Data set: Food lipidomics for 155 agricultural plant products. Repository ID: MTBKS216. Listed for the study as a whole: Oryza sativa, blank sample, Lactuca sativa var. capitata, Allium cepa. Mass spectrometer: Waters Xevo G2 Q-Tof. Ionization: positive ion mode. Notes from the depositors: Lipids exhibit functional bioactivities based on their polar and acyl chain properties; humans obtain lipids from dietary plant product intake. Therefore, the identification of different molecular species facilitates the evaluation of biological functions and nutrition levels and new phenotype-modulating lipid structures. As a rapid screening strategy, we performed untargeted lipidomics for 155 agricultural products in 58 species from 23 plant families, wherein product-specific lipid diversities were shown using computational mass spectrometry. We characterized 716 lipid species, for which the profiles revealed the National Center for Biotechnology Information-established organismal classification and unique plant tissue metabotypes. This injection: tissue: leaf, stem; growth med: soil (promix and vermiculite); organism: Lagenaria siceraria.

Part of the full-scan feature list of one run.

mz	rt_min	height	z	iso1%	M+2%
817.728	7.06	5.5e2	-	-	-
549.524	7.06	4.7e2	-	-	-
654.667	7.06	4.2e2	-	-	-
786.586	7.06	3.7e2	-	-	-
896.555	7.06	3.3e2	-	-	-
778.535	7.07	5.2e2	-	-	-
1449.981	7.07	4.5e2	-	-	-
199.171	7.07	3.6e2	-	-	-
1465.008	7.08	9.5e2	-	-	-
941.657	7.08	9.2e2	-	-	-
747.600	7.08	7.8e2	-	-	-
392.288	7.08	5.9e2	-	-	-
409.379	7.08	5.4e2	-	-	-
942.675	7.08	3.7e2	-	-	-
769.688	7.08	3.7e2	-	-	-
1011.833	7.10	1.3e3	-	-	-
596.490	7.10	7.0e2	-	-	-
889.757	7.10	6.0e2	-	-	-
151.121	7.10	4.9e2	-	-	-
784.575	7.10	4.6e2	-	-	-
908.551	7.10	3.8e2	-	-	-
155.117	7.10	3.3e2	-	-	-
1441.982	7.10	3.2e2	-	-	-
690.499	7.12	8.3e2	-	-	-
129.100	7.12	5.0e2	-	-	-
237.114	7.14	6.7e2	-	-	-
1449.991	7.14	4.7e2	-	-	-
1441.016	7.14	3.4e2	-	-	-
563.543	7.16	1.2e3	-	-	-
1465.967	7.16	7.1e2	-	-	-
942.751	7.16	6.5e2	-	-	-
716.525	7.16	5.4e2	-	-	-
751.631	7.18	1.4e3	-	-	-
982.811	7.18	7.7e2	-	-	-
782.560	7.18	6.5e2	-	-	-
171.146	7.18	4.9e2	-	-	-
946.749	7.20	1.4e3	1	90	-
902.540	7.20	1.1e3	-	-	-
1467.995	7.20	1.1e3	-	-	-
965.764	7.20	6.5e2	-	-	-
1021.805	7.20	5.6e2	-	-	-
1022.832	7.20	5.1e2	-	-	-
969.757	7.20	5.0e2	-	-	-
621.614	7.20	4.0e2	-	-	-
170.128	7.21	1.1e3	-	-	-
891.601	7.21	9.9e2	-	-	-
946.795	7.21	8.0e2	-	-	-
171.152	7.21	5.1e2	-	-	-
1466.010	7.21	4.4e2	-	-	-
981.594	7.21	3.9e2	-	-	-
945.762	7.21	3.1e2	-	-	-
912.646	7.23	9.4e2	-	-	-
852.720	7.23	7.4e2	-	-	-
1468.021	7.23	5.7e2	-	-	-
979.577	7.23	5.3e2	-	-	-
573.492	7.23	4.9e2	-	-	-
891.550	7.23	4.3e2	-	-	-
980.813	7.23	4.0e2	-	-	-
963.772	7.23	3.2e2	-	-	-
902.037	7.24	9.2e2	-	-	-
898.710	7.24	7.5e2	-	-	-
758.584	7.24	7.0e2	-	-	-
190.955	7.24	6.4e2	-	-	-
155.119	7.24	4.9e2	-	-	-
899.728	7.24	4.5e2	-	-	-
710.484	7.24	4.2e2	-	-	-
873.561	7.26	9.4e2	-	-	-
1036.847	7.26	5.2e2	-	-	-
767.651	7.26	4.4e2	-	-	-
894.570	7.26	4.2e2	-	-	-
916.571	7.26	3.1e2	-	-	-
914.772	7.27	8.2e2	-	-	-
921.759	7.27	4.3e2	-	-	-
170.133	7.28	5.5e2	-	-	-
778.543	7.28	4.2e2	-	-	-
915.789	7.28	3.3e2	-	-	-
898.749	7.28	3.3e2	-	-	-
699.674	7.29	4.8e2	-	-	-
737.685	7.29	3.9e2	-	-	-
862.626	7.30	4.8e2	-	-	-
190.950	7.30	4.7e2	-	-	-
1468.979	7.30	4.0e2	-	-	-
139.123	7.30	3.6e2	-	-	-
564.541	7.30	1.3e3	-	-	-
980.274	7.30	8.5e2	-	-	-
881.734	7.30	7.8e2	-	-	-
653.408	7.30	5.6e2	-	-	-
1462.964	7.30	3.5e2	-	-	-
806.730	7.30	3.4e2	-	-	-
982.272	7.31	8.0e2	1	57	-
842.731	7.31	5.3e2	-	-	-
863.620	7.31	4.5e2	1	41	-
712.477	7.33	7.7e2	-	-	-
581.570	7.33	5.5e2	-	-	-
907.515	7.33	5.2e2	-	-	-
891.560	7.33	5.1e2	-	-	-
170.129	7.33	1.4e3	-	-	-
534.426	7.33	7.0e2	-	-	-
171.151	7.33	5.5e2	-	-	-
689.482	7.33	5.3e2	-	-	-
392.286	7.33	3.9e2	-	-	-
1443.030	7.33	3.8e2	-	-	-
676.662	7.33	3.4e2	-	-	-
764.683	7.33	3.3e2	-	-	-
128.107	7.34	8.0e2	-	-	-
916.041	7.34	7.6e2	2	122	-
882.729	7.34	6.4e2	-	-	-
596.482	7.34	5.8e2	-	-	-
892.536	7.34	5.6e2	-	-	-
759.576	7.34	4.4e2	-	-	-
757.550	7.34	4.3e2	-	-	-
543.492	7.34	3.6e2	-	-	-
534.417	7.34	1.1e3	-	-	-
781.554	7.34	5.8e2	-	-	-
114.091	7.34	5.8e2	-	-	-
147.927	7.34	4.9e2	-	-	-
982.804	7.34	4.7e2	-	-	-
139.119	7.34	4.6e2	-	-	-
915.528	7.34	4.5e2	2	121	-
142.125	7.35	6.2e2	-	-	-
891.736	7.35	6.2e2	-	-	-
1470.041	7.35	4.8e2	-	-	-
671.463	7.35	4.4e2	-	-	-
659.644	7.35	4.1e2	-	-	-
279.156	7.35	3.6e2	-	-	-
1441.989	7.35	3.4e2	-	-	-
717.430	7.35	8.0e2	-	-	-
915.544	7.35	5.8e2	-	-	-
896.537	7.35	4.9e2	-	-	-
698.651	7.35	3.8e2	-	-	-
778.522	7.35	3.7e2	-	-	-
149.932	7.36	1.4e3	-	-	-
890.044	7.36	3.7e2	-	-	-
540.466	7.36	3.4e2	-	-	-
128.109	7.36	8.0e2	-	-	-
338.342	7.36	4.9e2	-	-	-
656.637	7.36	3.1e2	-	-	-
691.515	7.36	3.1e2	-	-	-
908.760	7.37	1.4e3	-	-	-
747.605	7.37	5.4e2	-	-	-
622.609	7.37	5.3e2	-	-	-
129.101	7.37	4.9e2	-	-	-
740.664	7.37	3.7e2	-	-	-
921.570	7.37	3.2e2	-	-	-
780.543	7.37	5.8e2	-	-	-
752.674	7.37	5.4e2	-	-	-
118.088	7.37	4.1e2	-	-	-
713.490	7.37	3.8e2	-	-	-
595.473	7.38	1.2e3	-	-	-
171.147	7.38	5.7e2	-	-	-
909.747	7.38	5.6e2	-	-	-
450.350	7.38	4.7e2	-	-	-
653.403	7.38	3.9e2	-	-	-
792.743	7.38	3.8e2	-	-	-
791.715	7.38	3.4e2	-	-	-
895.774	7.38	3.3e2	-	-	-
982.791	7.38	3.1e2	-	-	-
873.571	7.38	8.9e2	-	-	-
580.559	7.38	6.0e2	-	-	-
756.552	7.39	1.1e3	-	-	-
890.714	7.39	4.1e2	-	-	-
610.618	7.39	4.0e2	-	-	-
427.380	7.39	4.0e2	-	-	-
921.315	7.40	1.1e3	-	-	-
920.294	7.40	9.3e2	-	-	-
170.127	7.40	8.6e2	-	-	-
616.563	7.40	6.1e2	1	63	-
752.709	7.40	5.1e2	-	-	-
207.159	7.40	4.6e2	-	-	-
690.509	7.41	8.4e2	-	-	-
609.621	7.41	5.2e2	-	-	-
573.488	7.41	3.9e2	-	-	-
1024.841	7.43	1.2e3	-	-	-
914.775	7.43	7.1e2	-	-	-
782.553	7.43	3.6e2	-	-	-
714.496	7.45	5.2e2	-	-	-
1022.871	7.45	3.6e2	-	-	-
1022.845	7.48	1.5e3	-	-	-
949.778	7.48	1.4e3	-	-	-
914.669	7.48	9.6e2	-	-	-
784.590	7.48	6.5e2	-	-	-
536.367	7.48	5.3e2	-	-	-
781.565	7.48	3.7e2	-	-	-
767.718	7.51	1.3e3	-	-	-
827.779	7.51	8.4e2	-	-	-
534.427	7.51	8.3e2	-	-	-
856.724	7.51	6.8e2	-	-	-
740.672	7.51	6.4e2	-	-	-
891.522	7.51	5.3e2	-	-	-
695.460	7.51	5.2e2	-	-	-
125.107	7.51	4.9e2	-	-	-
1468.993	7.51	4.9e2	-	-	-
912.741	7.51	4.1e2	-	-	-
413.322	7.53	6.7e2	-	-	-
996.861	7.53	4.0e2	-	-	-
802.740	7.55	1.0e3	-	-	-
829.692	7.55	7.7e2	-	-	-
767.687	7.55	5.9e2	-	-	-
269.225	7.55	5.5e2	-	-	-
830.730	7.55	5.3e2	-	-	-
